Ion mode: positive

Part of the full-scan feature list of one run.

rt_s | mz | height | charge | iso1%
319 | 509.090 | 3.1e1 | - | -
319 | 956.156 | 6.7e1 | - | -
319 | 469.011 | 3.4e1 | - | -
319 | 758.140 | 2.4e1 | - | -
320 | 507.081 | 5.1e1 | - | -
320 | 508.090 | 3.4e1 | - | -
320 | 186.952 | 2.4e1 | - | -
320 | 845.139 | 7.8e1 | - | -
320 | 515.123 | 5.3e1 | - | -
320 | 799.107 | 2.5e1 | 1 | 52
322 | 994.216 | 1.8e1 | - | -
322 | 111.984 | 1.6e1 | - | -
322 | 130.969 | 6.3e1 | - | -
322 | 128.956 | 4.3e1 | - | -
323 | 130.013 | 1.5e1 | - | -
324 | 835.197 | 6.9e1 | - | -
324 | 815.154 | 2.0e1 | - | -
324 | 523.110 | 1.7e1 | - | -
325 | 102.019 | 1.7e1 | - | -
326 | 186.956 | 3.9e1 | - | -
326 | 128.953 | 4.2e1 | - | -
326 | 775.148 | 3.2e1 | - | -
327 | 520.210 | 2.1e1 | - | -
327 | 112.020 | 1.6e1 | - | -
328 | 685.132 | 2.4e1 | - | -
329 | 175.149 | 6.3e1 | - | -
329 | 102.019 | 1.6e1 | - | -
330 | 158.006 | 3.1e1 | - | -
330 | 186.958 | 3.0e1 | - | -
331 | 771.156 | 7.5e1 | - | -
331 | 772.147 | 4.6e1 | - | -
331 | 711.141 | 3.9e1 | - | -
331 | 790.091 | 3.0e1 | - | -
331 | 723.168 | 2.1e1 | - | -
332 | 671.146 | 7.2e1 | - | -
332 | 736.169 | 4.7e1 | - | -
332 | 491.089 | 4.4e1 | - | -
332 | 177.052 | 2.9e1 | - | -
332 | 779.131 | 1.5e1 | - | -
332 | 776.130 | 1.5e1 | - | -
